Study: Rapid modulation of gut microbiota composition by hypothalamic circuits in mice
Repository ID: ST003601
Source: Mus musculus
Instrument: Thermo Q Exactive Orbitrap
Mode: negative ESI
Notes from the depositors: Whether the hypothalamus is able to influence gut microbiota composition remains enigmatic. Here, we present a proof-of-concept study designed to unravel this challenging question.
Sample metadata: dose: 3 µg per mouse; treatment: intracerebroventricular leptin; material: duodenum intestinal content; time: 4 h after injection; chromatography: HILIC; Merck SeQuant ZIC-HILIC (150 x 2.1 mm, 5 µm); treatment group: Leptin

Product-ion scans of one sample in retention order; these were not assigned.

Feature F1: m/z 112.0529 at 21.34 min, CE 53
112.053 = 999
91.990 = 59
90.544 = 47
88.351 = 46
82.436 = 41
75.264 = 49

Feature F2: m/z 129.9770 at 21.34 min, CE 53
61.988 = 999

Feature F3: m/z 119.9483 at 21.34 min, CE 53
112.845 = 53
91.990 = 53
79.017 = 50
68.983 = 41
61.988 = 999

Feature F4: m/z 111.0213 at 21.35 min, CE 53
111.022 = 999
103.856 = 449
91.824 = 509
78.959 = 523
66.434 = 367
62.150 = 385

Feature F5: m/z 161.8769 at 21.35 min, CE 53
161.877 = 566
143.867 = 999
95.997 = 218
80.062 = 205

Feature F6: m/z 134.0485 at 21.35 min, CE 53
134.048 = 999
107.038 = 485
92.026 = 251
74.049 = 187

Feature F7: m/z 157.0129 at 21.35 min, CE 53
150.908 = 377
94.043 = 329
91.990 = 570
89.025 = 999
68.002 = 338

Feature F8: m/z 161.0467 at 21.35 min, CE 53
114.238 = 703
105.554 = 616
91.992 = 999
85.448 = 577
83.195 = 691
74.283 = 529
61.988 = 667
56.092 = 607
54.764 = 611

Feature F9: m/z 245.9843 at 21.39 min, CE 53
61.988 = 999

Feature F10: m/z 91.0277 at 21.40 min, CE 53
82.478 = 999
59.996 = 814
56.408 = 829
51.021 = 652

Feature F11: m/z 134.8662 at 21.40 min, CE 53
134.867 = 463
112.902 = 72
106.029 = 72
97.083 = 62
92.026 = 999
91.991 = 119
89.025 = 249
66.010 = 203
65.015 = 497
50.036 = 48

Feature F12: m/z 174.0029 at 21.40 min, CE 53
167.099 = 120
128.037 = 110
91.993 = 144
61.988 = 999

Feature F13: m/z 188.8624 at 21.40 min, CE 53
160.880 = 168
142.869 = 328
124.893 = 317
87.010 = 163
85.931 = 145
80.077 = 145
62.985 = 154
61.988 = 999
50.954 = 130

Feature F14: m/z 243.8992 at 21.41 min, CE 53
197.810 = 215
195.103 = 215
130.031 = 211
91.993 = 375
91.987 = 255
75.032 = 195
61.988 = 999

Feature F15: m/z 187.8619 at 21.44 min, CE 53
187.862 = 57
159.880 = 404
141.869 = 626
61.988 = 999

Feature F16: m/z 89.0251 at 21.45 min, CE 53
89.025 = 999
87.010 = 19
71.069 = 21
71.014 = 26
71.000 = 20

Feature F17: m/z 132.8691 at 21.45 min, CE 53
132.869 = 999
118.920 = 194
72.994 = 158
68.996 = 696

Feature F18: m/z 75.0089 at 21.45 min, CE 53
75.009 = 999

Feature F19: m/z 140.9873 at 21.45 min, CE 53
91.991 = 999
91.079 = 844
69.972 = 720
57.021 = 629

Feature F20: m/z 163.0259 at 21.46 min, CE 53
80.911 = 208
61.988 = 999
61.985 = 195
51.077 = 186

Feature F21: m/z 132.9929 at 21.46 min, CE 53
115.005 = 515
91.993 = 336
68.996 = 999
56.980 = 312

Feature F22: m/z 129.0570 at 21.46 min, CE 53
84.944 = 999
51.678 = 183
51.167 = 172

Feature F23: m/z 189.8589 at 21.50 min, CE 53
189.860 = 55
161.877 = 420
143.867 = 615
61.988 = 999

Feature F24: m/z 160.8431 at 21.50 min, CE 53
160.843 = 999
101.136 = 20
97.992 = 21
91.990 = 31
50.042 = 16

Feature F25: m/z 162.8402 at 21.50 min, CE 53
162.840 = 999
116.076 = 23
91.992 = 41
61.988 = 101

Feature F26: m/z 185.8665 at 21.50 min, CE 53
157.885 = 500
139.874 = 550
129.154 = 94
91.991 = 153
61.988 = 999
57.976 = 225

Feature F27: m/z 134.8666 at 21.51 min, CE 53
134.867 = 443
92.026 = 999
89.025 = 212
66.010 = 82
65.015 = 364

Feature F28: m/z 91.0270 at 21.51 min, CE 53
71.225 = 999
60.935 = 910
57.803 = 906
51.826 = 999
50.984 = 958

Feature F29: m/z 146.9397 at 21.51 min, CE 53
61.988 = 999

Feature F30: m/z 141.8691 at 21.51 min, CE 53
91.992 = 999
64.612 = 492
56.778 = 429
54.689 = 390
51.761 = 356
50.408 = 420

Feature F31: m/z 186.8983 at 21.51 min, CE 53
186.899 = 83
122.895 = 291
91.992 = 98
75.906 = 77
61.988 = 999

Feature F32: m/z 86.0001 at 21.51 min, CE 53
86.000 = 999
66.426 = 503
59.502 = 546
56.039 = 503
54.260 = 466
50.690 = 428
50.127 = 487

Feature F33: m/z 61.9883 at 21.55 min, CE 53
61.988 = 999

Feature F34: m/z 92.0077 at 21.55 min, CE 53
58.603 = 999

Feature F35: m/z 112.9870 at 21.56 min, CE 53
68.996 = 999

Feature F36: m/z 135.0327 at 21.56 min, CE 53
135.033 = 646
92.026 = 999
91.992 = 71
91.107 = 65
89.025 = 209
66.010 = 110
65.015 = 382
64.966 = 57

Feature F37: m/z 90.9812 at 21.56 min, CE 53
89.213 = 999
75.903 = 915
73.464 = 965
72.892 = 795
66.988 = 933
65.824 = 836
52.589 = 700

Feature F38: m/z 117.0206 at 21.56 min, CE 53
117.021 = 364
99.927 = 219
91.992 = 209
73.030 = 999

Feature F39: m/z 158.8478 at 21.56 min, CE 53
158.848 = 999
156.408 = 377
150.577 = 376
104.427 = 487
98.700 = 388
92.441 = 315
91.990 = 387
70.491 = 312
60.294 = 348
59.011 = 338

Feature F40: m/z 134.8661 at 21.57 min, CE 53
134.867 = 491
114.925 = 67
92.026 = 999
91.992 = 66
89.025 = 189
86.900 = 64
85.896 = 54
66.010 = 173
65.015 = 393
61.037 = 51

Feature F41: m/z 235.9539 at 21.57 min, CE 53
91.991 = 126
79.310 = 67
61.988 = 999

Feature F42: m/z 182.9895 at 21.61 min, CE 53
112.987 = 240
68.996 = 999

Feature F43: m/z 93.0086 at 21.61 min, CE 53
93.010 = 999
59.117 = 857
50.812 = 783

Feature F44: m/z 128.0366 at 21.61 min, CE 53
128.037 = 999
92.928 = 74
91.991 = 387
62.025 = 75

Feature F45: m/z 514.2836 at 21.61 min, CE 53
453.716 = 644
315.082 = 659
231.484 = 707
214.320 = 623
166.335 = 643
138.246 = 687
79.958 = 999
55.595 = 495

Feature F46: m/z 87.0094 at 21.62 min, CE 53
80.019 = 782
73.121 = 800
63.102 = 999
61.292 = 733
54.177 = 735
53.204 = 808

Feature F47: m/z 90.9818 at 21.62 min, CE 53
84.012 = 987
72.377 = 999
68.242 = 969
66.029 = 837
64.345 = 910
63.740 = 910
55.354 = 800
53.396 = 859

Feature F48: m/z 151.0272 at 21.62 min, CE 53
151.028 = 999
108.022 = 639
92.871 = 399
91.992 = 494
58.080 = 389
53.956 = 410

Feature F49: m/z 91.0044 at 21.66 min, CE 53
82.071 = 999
72.687 = 769
69.646 = 921
60.157 = 776
52.867 = 794
51.549 = 841

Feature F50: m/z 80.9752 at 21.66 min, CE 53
69.179 = 848
67.208 = 965
64.843 = 999
50.813 = 790
50.502 = 845

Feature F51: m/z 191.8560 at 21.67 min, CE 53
191.857 = 56
168.980 = 51
163.874 = 280
145.863 = 410
98.093 = 55
61.988 = 999

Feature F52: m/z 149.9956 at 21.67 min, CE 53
127.704 = 922
112.298 = 825
94.449 = 775
93.210 = 859
91.991 = 999
88.616 = 832
88.379 = 777
85.644 = 939
74.030 = 849
71.991 = 713
70.629 = 755
61.590 = 775
57.720 = 769
56.244 = 860

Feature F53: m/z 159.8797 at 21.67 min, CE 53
159.879 = 653
141.869 = 999
91.992 = 216
61.988 = 839
60.055 = 123

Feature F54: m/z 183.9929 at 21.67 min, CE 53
113.990 = 186
73.003 = 83
69.999 = 455
68.996 = 999
57.976 = 304

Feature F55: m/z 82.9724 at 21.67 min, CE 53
81.454 = 999
79.108 = 838
71.707 = 788
71.652 = 835
65.718 = 831
60.296 = 848
53.658 = 708

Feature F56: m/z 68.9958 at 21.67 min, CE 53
64.379 = 999
62.320 = 976

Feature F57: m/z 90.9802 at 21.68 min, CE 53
66.870 = 874
54.192 = 852
50.642 = 999

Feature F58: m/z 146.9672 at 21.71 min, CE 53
61.988 = 999

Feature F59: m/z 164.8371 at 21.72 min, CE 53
164.837 = 999
129.521 = 83
110.705 = 78
83.132 = 82
78.960 = 230
75.727 = 80
63.124 = 82
57.317 = 63
54.516 = 63

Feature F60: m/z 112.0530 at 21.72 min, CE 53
112.053 = 999
106.567 = 46
60.950 = 38

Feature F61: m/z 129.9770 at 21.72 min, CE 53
61.988 = 999

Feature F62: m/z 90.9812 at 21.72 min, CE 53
81.654 = 999
76.044 = 832
51.389 = 741
51.079 = 815

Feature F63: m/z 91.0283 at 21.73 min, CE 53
75.345 = 999
70.589 = 808
69.629 = 858

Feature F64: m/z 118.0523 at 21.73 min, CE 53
74.025 = 999
58.504 = 502
56.261 = 384
52.256 = 438

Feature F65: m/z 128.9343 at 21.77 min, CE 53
99.330 = 126
91.992 = 153
87.799 = 136
84.944 = 999
70.324 = 96
60.387 = 110

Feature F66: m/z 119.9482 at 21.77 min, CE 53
91.991 = 61
88.572 = 41
85.811 = 43
61.988 = 999

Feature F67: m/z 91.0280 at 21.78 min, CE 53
80.288 = 898
78.998 = 806
75.292 = 999
67.274 = 829
57.184 = 830

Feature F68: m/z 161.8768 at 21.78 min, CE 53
161.877 = 776
143.866 = 999
119.172 = 214
79.838 = 240
57.034 = 250

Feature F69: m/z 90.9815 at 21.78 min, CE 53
78.519 = 832
68.571 = 790
58.147 = 999
52.503 = 817

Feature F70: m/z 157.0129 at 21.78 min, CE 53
152.143 = 341
149.045 = 359
130.823 = 381
89.026 = 999
57.985 = 293

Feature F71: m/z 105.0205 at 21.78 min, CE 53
87.590 = 119
82.081 = 100
71.693 = 111
66.151 = 93
59.693 = 101
59.014 = 999
58.742 = 99

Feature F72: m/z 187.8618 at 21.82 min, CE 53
187.862 = 66
159.880 = 397
141.869 = 588
61.988 = 999

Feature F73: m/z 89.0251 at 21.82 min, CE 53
89.025 = 999
71.014 = 23
69.044 = 16
67.935 = 16

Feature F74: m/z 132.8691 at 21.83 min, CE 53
132.869 = 999
130.972 = 136
115.005 = 142
68.996 = 657

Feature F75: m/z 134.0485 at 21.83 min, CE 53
134.049 = 999
125.081 = 184
107.037 = 478
92.026 = 267
91.991 = 300
59.012 = 153
52.019 = 129

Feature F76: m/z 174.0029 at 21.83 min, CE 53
91.991 = 101
69.988 = 67
69.901 = 81
61.988 = 999

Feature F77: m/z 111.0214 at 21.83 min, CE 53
111.021 = 799
91.990 = 999
91.124 = 468
66.997 = 364
61.973 = 535

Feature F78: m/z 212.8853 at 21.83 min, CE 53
199.247 = 189
120.901 = 999
107.890 = 181
91.991 = 701
61.988 = 595

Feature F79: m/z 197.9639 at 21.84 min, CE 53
195.978 = 59
91.992 = 103
68.996 = 76
61.988 = 999

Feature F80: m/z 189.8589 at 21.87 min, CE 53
189.859 = 63
161.877 = 385
143.866 = 609
61.988 = 999

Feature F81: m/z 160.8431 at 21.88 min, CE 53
160.843 = 999
85.902 = 22
68.323 = 23
60.853 = 22
56.383 = 21
54.830 = 20
52.604 = 25

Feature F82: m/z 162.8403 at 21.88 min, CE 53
162.841 = 999
105.114 = 27
79.986 = 23
65.997 = 23
61.988 = 99
61.966 = 22

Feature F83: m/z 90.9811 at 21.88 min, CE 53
83.522 = 999
59.084 = 792

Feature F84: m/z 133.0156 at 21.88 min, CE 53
133.018 = 334
128.918 = 311
120.928 = 313
115.005 = 454
91.989 = 333
85.973 = 334
85.864 = 309
71.014 = 506
68.996 = 999

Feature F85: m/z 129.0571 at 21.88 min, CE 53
84.944 = 999
51.640 = 117

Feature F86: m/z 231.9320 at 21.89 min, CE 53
143.035 = 156
118.998 = 145
99.927 = 191
91.993 = 182
61.991 = 165
61.988 = 999
54.009 = 136

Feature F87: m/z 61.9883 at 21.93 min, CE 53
61.988 = 999

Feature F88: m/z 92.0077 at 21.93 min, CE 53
50.924 = 999

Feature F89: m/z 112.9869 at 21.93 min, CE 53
68.996 = 999

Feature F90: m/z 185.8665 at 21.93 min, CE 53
163.081 = 99
157.884 = 447
139.874 = 564
97.904 = 88
67.977 = 84
61.988 = 999
57.976 = 122

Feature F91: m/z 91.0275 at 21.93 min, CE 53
81.798 = 999
81.684 = 779
64.775 = 770
